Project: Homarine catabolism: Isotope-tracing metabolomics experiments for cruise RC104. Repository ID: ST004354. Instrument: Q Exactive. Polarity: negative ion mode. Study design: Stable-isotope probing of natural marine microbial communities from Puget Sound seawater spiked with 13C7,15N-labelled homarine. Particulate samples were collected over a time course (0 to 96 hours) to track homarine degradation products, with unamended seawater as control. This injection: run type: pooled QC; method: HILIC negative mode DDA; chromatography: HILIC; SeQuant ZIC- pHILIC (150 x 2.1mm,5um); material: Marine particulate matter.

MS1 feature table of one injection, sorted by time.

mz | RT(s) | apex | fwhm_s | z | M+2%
141.0002 | 788 | 5.8e4 | 9 | - | -
61.0167 | 789 | 9.0e4 | 17 | - | -
61.1150 | 789 | 7.7e4 | 12 | - | -
211.2786 | 789 | 4.1e4 | 15 | - | -
61.0361 | 789 | 3.8e4 | 12 | - | -
82.0046 | 789 | 1.8e4 | 24 | - | -
92.9660 | 789 | 1.6e4 | 55 | - | -
160.9483 | 789 | 1.4e4 | 27 | - | -
232.9237 | 789 | 1.3e4 | 15 | - | -
119.0602 | 790 | 1.3e4 | 37 | - | -
121.0507 | 791 | 6.3e4 | 17 | - | -
273.1567 | 791 | 2.2e4 | 19 | - | -
187.0617 | 791 | 1.9e4 | 15 | - | -
94.0285 | 791 | 1.8e4 | 28 | - | -
127.0501 | 791 | 1.8e4 | 29 | - | -
152.0454 | 791 | 1.7e4 | 33 | - | -
160.0506 | 791 | 1.6e4 | 36 | - | -
94.0033 | 791 | 1.5e4 | 10 | - | -
322.9181 | 791 | 1.3e4 | 31 | - | -
104.0241 | 791 | 1.2e4 | 12 | - | -
166.0612 | 791 | 1.2e4 | 42 | - | -
256.9462 | 793 | 4.0e4 | 111 | - | -
106.9424 | 793 | 1.7e4 | 17 | - | -
157.9968 | 793 | 1.3e4 | 55 | - | -
212.1238 | 793 | 1.2e4 | 15 | - | -
175.0238 | 794 | 8.2e4 | 20 | - | -
94.9629 | 794 | 4.6e4 | 23 | - | -
333.0590 | 794 | 3.3e4 | 17 | - | -
301.1626 | 794 | 3.0e4 | 17 | - | -
66.0084 | 794 | 2.6e4 | 11 | - | -
76.9867 | 794 | 1.7e4 | 9 | - | -
316.8935 | 794 | 1.5e4 | 12 | - | -
82.0285 | 795 | 7.7e4 | 34 | - | -
166.0216 | 795 | 2.3e4 | 21 | - | -
118.0398 | 797 | 5.1e4 | 17 | - | -
198.0778 | 797 | 1.9e4 | 21 | - | -
94.9124 | 797 | 1.8e4 | 24 | - | -
133.0588 | 797 | 1.6e4 | 11 | - | -
123.0187 | 797 | 1.5e4 | 46 | - | -
280.9052 | 797 | 1.5e4 | 33 | - | -
112.0391 | 797 | 1.3e4 | 11 | - | -
74.9966 | 797 | 1.2e4 | 57 | - | -
120.0554 | 798 | 7.5e4 | 18 | - | -
136.0504 | 798 | 7.1e4 | 10 | - | -
131.0351 | 798 | 6.9e4 | 16 | - | -
121.0282 | 798 | 6.2e4 | 28 | - | -
107.0238 | 798 | 5.4e4 | 16 | - | -
150.0662 | 798 | 5.1e4 | 15 | - | -
95.0237 | 798 | 4.4e4 | 22 | - | -
157.0509 | 798 | 4.2e4 | 11 | - | -
115.0024 | 798 | 4.2e4 | 32 | - | -
116.0241 | 798 | 1.9e4 | 20 | - | -
134.9848 | 798 | 1.5e4 | 46 | - | -
267.9021 | 798 | 1.3e4 | 11 | - | -
230.9541 | 798 | 1.2e4 | 11 | - | -
148.0505 | 799 | 8.2e4 | 15 | - | -
82.0397 | 799 | 7.4e4 | 47 | - | -
122.0347 | 799 | 6.7e4 | 15 | - | -
68.0128 | 799 | 5.9e4 | 20 | - | -
163.0615 | 799 | 5.7e4 | 16 | - | -
171.0666 | 799 | 4.8e4 | 14 | - | -
159.0665 | 799 | 4.1e4 | 13 | - | -
138.0661 | 799 | 4.0e4 | 12 | - | -
65.9972 | 799 | 3.4e4 | 16 | - | -
259.1408 | 799 | 3.3e4 | 13 | - | -
108.0190 | 799 | 3.2e4 | 16 | - | -
175.0616 | 799 | 3.0e4 | 47 | - | -
174.9734 | 799 | 2.4e4 | 34 | - | -
135.0551 | 799 | 2.2e4 | 10 | - | -
96.0077 | 799 | 1.9e4 | 21 | - | -
216.0883 | 799 | 1.7e4 | 16 | - | -
135.0664 | 799 | 1.6e4 | 5 | - | -
164.0455 | 799 | 1.5e4 | 15 | - | -
150.0298 | 799 | 1.4e4 | 40 | - | -
229.9150 | 799 | 1.3e4 | 7 | - | -
61.0167 | 800 | 7.7e4 | 13 | - | -
141.0002 | 800 | 6.4e4 | 16 | - | -
107.0431 | 800 | 5.2e4 | 11 | - | -
189.0773 | 800 | 2.3e4 | 20 | - | -
173.0824 | 800 | 1.7e4 | 15 | - | -
220.9439 | 800 | 1.5e4 | 39 | - | -
201.0773 | 800 | 1.3e4 | 15 | - | -
190.0725 | 800 | 1.2e4 | 15 | - | -
130.0398 | 801 | 5.6e4 | 18 | - | -
133.0507 | 801 | 5.4e4 | 5 | - | -
147.0664 | 801 | 3.8e4 | 15 | - | -
93.0081 | 801 | 3.7e4 | 17 | - | -
186.0776 | 801 | 3.4e4 | 15 | - | -
90.0084 | 801 | 2.8e4 | 25 | - | -
133.0395 | 801 | 2.8e4 | 13 | - | -
134.0164 | 801 | 2.2e4 | 27 | - | -
173.0459 | 801 | 2.1e4 | 15 | - | -
212.0255 | 801 | 2.0e4 | 28 | - | -
89.0131 | 801 | 1.4e4 | 15 | - | -
181.0133 | 801 | 1.4e4 | 26 | - | -
95.0601 | 801 | 1.3e4 | 38 | - | -
185.0825 | 801 | 1.2e4 | 10 | - | -
118.0034 | 803 | 1.8e4 | 54 | - | -
212.1226 | 803 | 1.8e4 | 57 | - | -
212.0941 | 804 | 9.3e4 | 38 | - | -
90.9755 | 804 | 1.3e4 | 39 | - | -
172.9759 | 805 | 7.7e4 | 119 | - | -
207.9524 | 805 | 3.1e4 | 108 | - | -
61.0140 | 805 | 1.7e4 | 17 | - | -
90.9645 | 805 | 1.3e4 | 49 | - | -
206.1623 | 805 | 1.3e4 | 36 | - | -
133.0314 | 806 | 2.7e4 | 75 | - | -
137.0265 | 806 | 2.3e4 | 22 | - | -
220.9159 | 806 | 1.6e4 | 9 | - | -
94.9555 | 806 | 1.3e4 | 10 | - | -
140.0106 | 808 | 3.2e4 | 38 | - | -
264.4119 | 808 | 1.7e4 | 8 | - | -
142.9797 | 808 | 1.7e4 | 11 | - | -
160.9532 | 808 | 1.7e4 | 17 | - | -
157.0106 | 808 | 1.6e4 | 11 | - | -
61.9914 | 808 | 1.5e4 | 7 | - | -
300.9236 | 809 | 1.9e4 | 111 | - | -
149.9616 | 810 | 5.0e4 | 117 | - | -
274.9089 | 810 | 1.9e4 | 20 | - | -
228.0694 | 810 | 1.7e4 | 49 | - | -
191.9747 | 811 | 6.2e4 | 116 | - | -
211.9116 | 811 | 5.2e4 | 7 | - | -
86.0234 | 811 | 5.2e4 | 87 | - | -
208.9492 | 811 | 3.5e4 | 48 | - | -
113.0343 | 811 | 2.8e4 | 12 | - | -
298.9030 | 811 | 1.5e4 | 11 | - | -
221.1539 | 811 | 1.4e4 | 22 | - | -
74.9883 | 811 | 1.2e4 | 27 | - | -
190.0726 | 811 | 1.2e4 | 17 | - | -
274.9216 | 811 | 1.2e4 | 50 | - | -
134.8649 | 813 | 1.5e4 | 24 | - | -
61.9916 | 813 | 1.2e4 | 12 | - | -
145.0508 | 814 | 7.9e4 | 8 | - | -
94.9917 | 814 | 3.0e4 | 57 | - | -
238.9481 | 814 | 2.4e4 | 68 | - | -
92.9742 | 814 | 1.8e4 | 45 | - | -
262.9012 | 814 | 1.5e4 | 41 | - | -
140.0453 | 814 | 1.3e4 | 8 | - | -
116.0241 | 815 | 2.2e4 | 7 | - | -
193.9723 | 815 | 2.0e4 | 92 | - | -
61.0255 | 815 | 1.9e4 | 13 | - | -
98.0346 | 815 | 1.6e4 | 48 | - | -
356.8937 | 815 | 1.6e4 | 37 | - | -
264.9427 | 815 | 1.5e4 | 58 | - | -
157.0000 | 815 | 1.4e4 | 28 | - | -
124.0157 | 815 | 1.4e4 | 25 | - | -
76.9867 | 815 | 1.3e4 | 10 | - | -
290.9220 | 815 | 1.2e4 | 30 | - | -
152.9852 | 816 | 1.6e4 | 16 | - | -
316.9011 | 816 | 1.5e4 | 103 | - | -
503.1612 | 816 | 1.5e4 | 17 | - | -
264.9103 | 816 | 1.5e4 | 18 | - | -
156.9421 | 817 | 7.6e4 | 135 | - | -
121.0282 | 817 | 3.2e4 | 10 | - | -
61.0133 | 817 | 2.1e4 | 27 | - | -
150.9583 | 818 | 5.0e4 | 96 | - | -
272.9240 | 818 | 3.9e4 | 81 | 1 | -
254.9124 | 818 | 1.9e4 | 39 | - | -
61.0167 | 820 | 9.1e4 | 6 | - | -
157.9968 | 820 | 1.4e4 | 11 | - | -
94.9629 | 821 | 4.6e4 | 25 | - | -
76.9967 | 821 | 1.8e4 | 57 | - | -
212.1306 | 822 | 3.6e4 | 47 | - | -
61.1149 | 823 | 8.7e4 | 8 | - | -
211.2786 | 823 | 4.4e4 | 7 | - | -
179.0550 | 823 | 1.6e4 | 8 | - | -
340.9161 | 825 | 1.4e4 | 35 | - | -
71.0125 | 826 | 1.4e4 | 40 | - | -
75.0074 | 827 | 6.1e4 | 15 | - | -
61.0166 | 828 | 7.7e4 | 9 | - | -
258.9438 | 828 | 2.0e4 | 19 | - | -
212.1229 | 828 | 1.9e4 | 17 | - | -
90.0084 | 828 | 1.6e4 | 9 | - | -
109.0758 | 828 | 1.3e4 | 67 | - | -
138.9132 | 828 | 1.2e4 | 55 | - | -
157.1223 | 829 | 4.2e4 | 178 | - | -
230.9668 | 829 | 2.1e4 | 96 | - | -
245.9133 | 829 | 2.0e4 | 41 | - | -
141.0002 | 831 | 7.0e4 | 41 | - | -
296.8973 | 831 | 1.7e4 | 17 | - | -
87.0186 | 831 | 1.4e4 | 29 | - | -
177.0773 | 832 | 1.5e4 | 9 | - | -
145.0508 | 833 | 6.1e4 | 7 | - | -
206.1623 | 833 | 1.6e4 | 14 | - | -
136.9782 | 833 | 1.5e4 | 59 | - | -
250.9219 | 833 | 1.3e4 | 26 | - | -
257.9470 | 835 | 2.2e4 | 89 | - | -
241.9227 | 835 | 2.0e4 | 25 | - | -
102.9874 | 835 | 1.6e4 | 25 | - | -
161.0453 | 835 | 1.2e4 | 13 | - | -
211.2789 | 836 | 4.2e4 | 11 | - | -
121.0282 | 836 | 2.9e4 | 14 | - | -
222.9142 | 836 | 1.3e4 | 16 | - | -
192.9716 | 839 | 6.7e4 | 121 | - | -
222.9293 | 839 | 3.6e4 | 90 | - | -
274.9445 | 839 | 1.9e4 | 42 | - | -
200.9529 | 839 | 1.4e4 | 108 | - | -
131.0350 | 840 | 4.6e4 | 5 | - | -
140.0454 | 840 | 1.7e4 | 10 | - | -
264.4118 | 840 | 1.6e4 | 25 | - | -
61.1149 | 841 | 8.7e4 | 16 | - | -
261.9128 | 841 | 1.9e4 | 25 | - | -
146.0348 | 841 | 1.7e4 | 19 | - | -
144.0556 | 841 | 1.7e4 | 29 | - | -
274.9088 | 841 | 1.5e4 | 28 | - | -
94.9629 | 842 | 4.7e4 | 24 | - | -
125.8990 | 842 | 1.9e4 | 49 | - | -
157.0106 | 843 | 1.8e4 | 18 | - | -
211.0664 | 843 | 1.4e4 | 26 | - | -
280.9053 | 843 | 1.3e4 | 15 | - | -
134.8649 | 843 | 1.2e4 | 15 | - | -
61.1150 | 845 | 8.6e4 | 11 | - | -
214.9330 | 845 | 3.0e4 | 76 | - | -
143.0702 | 845 | 1.6e4 | 16 | - | -
274.9218 | 845 | 1.2e4 | 19 | - | -
229.9150 | 845 | 1.2e4 | 15 | - | -
171.0667 | 846 | 3.0e4 | 20 | - | -
164.9384 | 846 | 2.6e4 | 41 | - | -
212.2381 | 846 | 2.5e4 | 8 | - | -
184.0065 | 846 | 1.5e4 | 28 | - | -
130.0497 | 846 | 1.4e4 | 10 | - | -
149.0081 | 846 | 1.2e4 | 13 | - | -
212.0258 | 847 | 1.7e4 | 22 | - | -
314.8808 | 847 | 1.5e4 | 14 | - | -
115.0500 | 847 | 1.3e4 | 11 | - | -
150.9583 | 850 | 4.1e4 | 10 | - | -
190.9178 | 850 | 3.4e4 | 70 | - | -
94.9917 | 850 | 3.3e4 | 20 | - | -
188.9535 | 850 | 3.2e4 | 103 | - | -
80.0104 | 850 | 3.0e4 | 24 | - | -
263.9114 | 850 | 2.5e4 | 52 | - | -
156.9384 | 850 | 1.7e4 | 80 | - | -
160.9532 | 850 | 1.2e4 | 30 | - | -
131.0350 | 851 | 3.4e4 | 12 | - | -
175.0616 | 851 | 2.3e4 | 20 | - | -
177.0772 | 851 | 2.1e4 | 14 | - | -
189.0773 | 851 | 1.9e4 | 31 | - | -
88.0027 | 851 | 1.9e4 | 12 | - | -
134.0712 | 851 | 1.8e4 | 11 | - | -
172.0619 | 851 | 1.7e4 | 6 | - | -
87.0187 | 851 | 1.6e4 | 15 | - | -
160.0506 | 851 | 1.5e4 | 15 | - | -
202.0727 | 851 | 1.3e4 | 20 | - | -
116.0190 | 852 | 1.9e4 | 70 | - | -
63.9912 | 852 | 1.6e4 | 43 | - | -
101.0343 | 854 | 2.1e4 | 14 | - | -
259.0221 | 854 | 4.3e4 | 23 | - | -
115.0751 | 856 | 8.3e4 | 185 | - | -
268.8986 | 856 | 2.2e4 | 7 | - | -
82.0285 | 857 | 8.1e4 | 21 | - | -
65.0132 | 857 | 7.1e4 | 7 | - | -
168.9801 | 857 | 4.3e4 | 4 | - | -
80.9638 | 859 | 8.1e4 | 180 | - | -
205.1592 | 860 | 9.0e4 | 183 | - | -
141.0002 | 860 | 7.7e4 | 11 | - | -
148.0506 | 860 | 7.2e4 | 5 | - | -
215.0092 | 881 | 8.7e4 | 18 | - | -
154.9052 | 881 | 8.2e4 | 13 | - | -
95.9788 | 882 | 7.9e4 | 215 | - | -
178.9119 | 883 | 6.1e4 | 8 | - | -
97.0262 | 884 | 7.3e4 | 6 | - | -
205.1592 | 885 | 8.4e4 | 384 | - | -
96.9148 | 885 | 6.7e4 | 8 | - | -
154.9125 | 885 | 6.2e4 | 10 | - | -
61.0024 | 885 | 5.9e4 | 12 | - | -
123.9009 | 885 | 5.3e4 | 14 | - | -
256.8766 | 886 | 5.3e4 | 22 | - | -
212.2364 | 887 | 4.0e4 | 10 | - | -
198.9268 | 888 | 6.4e4 | 5 | - | -
212.1311 | 888 | 6.1e4 | 13 | - | -
154.9646 | 889 | 9.7e4 | 9 | - | -
134.9148 | 889 | 4.8e4 | 9 | - | -
352.8109 | 889 | 3.8e4 | 12 | - | -
131.0351 | 890 | 5.7e4 | 8 | - | -
272.8542 | 890 | 5.7e4 | 7 | - | -
121.0395 | 890 | 5.0e4 | 11 | - | -
96.9788 | 890 | 3.8e4 | 7 | - | -
147.0666 | 890 | 3.7e4 | 11 | - | -
65.0132 | 891 | 9.1e4 | 10 | - | -
210.9074 | 891 | 8.0e4 | 48 | - | -
283.6358 | 891 | 3.9e4 | 578 | - | -
134.9599 | 892 | 3.9e4 | 8 | - | -
61.9980 | 893 | 4.6e4 | 7 | - | -
157.0510 | 893 | 4.6e4 | 13 | - | -
92.9586 | 893 | 3.9e4 | 4 | - | -
256.2358 | 893 | 3.3e4 | 7 | - | -
283.6313 | 893 | 2.4e4 | 13 | - | -
141.0003 | 895 | 8.8e4 | 93 | - | -
149.0458 | 895 | 3.2e4 | 8 | - | -
68.0129 | 895 | 8.1e4 | 15 | - | -
163.0615 | 895 | 4.9e4 | 45 | - | -
108.0190 | 895 | 4.8e4 | 9 | - | -
152.0454 | 895 | 2.9e4 | 5 | - | -
191.0190 | 897 | 6.2e4 | 8 | - | -
336.8459 | 897 | 2.3e4 | 8 | - | -
212.1229 | 897 | 2.1e4 | 17 | - | -
88.9867 | 898 | 8.8e4 | 57 | - | -
128.0341 | 898 | 2.2e4 | 11 | - | -
237.1239 | 898 | 1.8e4 | 9 | - | -
196.9274 | 899 | 3.0e4 | 35 | - | -
164.0456 | 899 | 1.7e4 | 13 | - | -
165.0772 | 899 | 1.4e4 | 26 | - | -
63.9912 | 900 | 1.7e4 | 38 | - | -
121.0282 | 902 | 3.2e4 | 26 | - | -
235.1208 | 902 | 1.9e4 | 101 | - | -
94.9917 | 903 | 3.5e4 | 14 | - | -
160.0506 | 903 | 2.0e4 | 21 | - | -
192.9092 | 903 | 1.8e4 | 17 | - | -
89.0132 | 903 | 1.5e4 | 12 | - | -
276.8796 | 903 | 1.3e4 | 37 | - | -
356.8239 | 903 | 1.2e4 | 9 | - | -
115.0388 | 904 | 2.4e4 | 38 | - | -
154.0863 | 904 | 1.3e4 | 41 | - | -
145.0509 | 907 | 8.4e4 | 5 | - | -
61.0171 | 907 | 5.5e4 | 13 | - | -
131.0351 | 907 | 4.5e4 | 5 | - | -
125.8991 | 907 | 1.5e4 | 20 | - | -
253.9216 | 908 | 1.7e4 | 41 | - | -
157.0104 | 908 | 1.4e4 | 32 | - | -
252.9208 | 910 | 4.1e4 | 66 | - | -
102.9874 | 911 | 1.4e4 | 16 | - | -
254.9184 | 912 | 1.7e4 | 42 | - | -
308.8911 | 912 | 1.6e4 | 41 | - | -
206.1622 | 912 | 1.5e4 | 22 | - | -
61.0163 | 916 | 4.8e4 | 12 | - | -
212.1322 | 916 | 3.0e4 | 16 | - | -
96.9525 | 916 | 2.2e4 | 12 | - | -
61.0008 | 917 | 8.9e4 | 7 | - | -
98.9477 | 917 | 2.3e4 | 48 | - | -
145.0509 | 919 | 9.1e4 | 16 | - | -
61.1150 | 919 | 7.0e4 | 8 | - | -
131.0351 | 919 | 5.3e4 | 16 | - | -
94.9629 | 919 | 4.4e4 | 30 | - | -
211.2786 | 919 | 4.4e4 | 12 | - | -
76.9867 | 919 | 1.9e4 | 11 | - | -
268.8985 | 920 | 3.0e4 | 29 | - | -
146.0349 | 920 | 1.5e4 | 5 | - | -
96.9835 | 920 | 1.4e4 | 32 | - | -
90.9322 | 921 | 1.3e4 | 26 | - | -
211.7863 | 923 | 1.5e4 | 46 | - | -
234.9226 | 924 | 2.7e4 | 47 | - | -
228.0694 | 924 | 2.1e4 | 167 | - | -
118.0034 | 924 | 1.7e4 | 16 | - | -
292.9135 | 925 | 1.8e4 | 46 | - | -
248.9728 | 925 | 1.4e4 | 12 | - | -
284.2673 | 927 | 1.4e4 | 89 | - | -
121.0282 | 928 | 3.2e4 | 16 | - | -
96.9105 | 928 | 2.3e4 | 34 | - | -
240.8703 | 928 | 1.5e4 | 19 | - | -
157.0102 | 928 | 1.3e4 | 13 | - | -
87.0187 | 928 | 1.2e4 | 9 | - | -
136.9782 | 928 | 1.2e4 | 90 | - | -
61.0035 | 928 | 1.2e4 | 22 | - | -
78.9577 | 929 | 2.0e4 | 32 | - | -
90.9322 | 929 | 1.6e4 | 13 | - | -
61.0167 | 931 | 5.8e4 | 19 | - | -
211.9115 | 931 | 3.1e4 | 16 | - | -
162.8924 | 932 | 1.3e4 | 28 | - | -
212.0250 | 935 | 2.0e4 | 33 | - | -
242.9041 | 935 | 1.5e4 | 37 | - | -
221.1539 | 935 | 1.2e4 | 18 | - | -
212.0257 | 936 | 1.6e4 | 83 | - | -
92.9743 | 937 | 1.6e4 | 70 | - | -
211.2788 | 938 | 4.5e4 | 18 | - | -
138.9132 | 938 | 1.2e4 | 66 | - | -
212.0175 | 939 | 3.8e4 | 16 | - | -
128.9668 | 941 | 3.5e4 | 52 | - | -
137.9396 | 941 | 3.2e4 | 9 | - | -
131.0351 | 942 | 5.4e4 | 9 | - | -
96.9761 | 942 | 4.6e4 | 224 | - | -
161.0459 | 942 | 2.2e4 | 24 | - | -
94.0033 | 942 | 2.1e4 | 16 | - | -
132.8667 | 942 | 1.3e4 | 40 | - | -
61.0167 | 943 | 9.2e4 | 8 | - | -
211.9113 | 943 | 3.8e4 | 18 | - | -
212.1229 | 943 | 1.6e4 | 19 | - | -
121.0282 | 946 | 2.5e4 | 14 | - | -
105.9346 | 946 | 1.2e4 | 73 | - | -
96.9103 | 948 | 2.0e4 | 13 | - | -
96.9834 | 948 | 1.4e4 | 8 | - | -
80.0104 | 949 | 2.8e4 | 60 | - | -
173.0459 | 949 | 2.6e4 | 14 | - | -
156.0556 | 949 | 1.4e4 | 31 | - | -
131.0351 | 950 | 7.8e4 | 6 | - | -
150.0298 | 951 | 1.6e4 | 44 | - | -
147.0301 | 951 | 1.5e4 | 14 | - | -
199.1695 | 951 | 1.3e4 | 96 | - | -
211.0665 | 951 | 1.2e4 | 15 | - | -
254.9126 | 951 | 1.2e4 | 22 | - | -
212.0182 | 952 | 3.3e4 | 6 | - | -
150.9583 | 954 | 4.0e4 | 85 | - | -
131.0350 | 955 | 6.6e4 | 7 | - | -
160.9532 | 955 | 1.4e4 | 67 | - | -
84.0271 | 956 | 1.5e4 | 10 | - | -
184.0620 | 956 | 1.4e4 | 19 | - | -
114.9850 | 956 | 1.3e4 | 24 | - | -
194.9298 | 958 | 4.8e4 | 40 | - | -
96.9834 | 958 | 1.7e4 | 32 | - | -
122.9663 | 958 | 1.3e4 | 33 | - | -
221.1539 | 958 | 1.2e4 | 11 | - | -
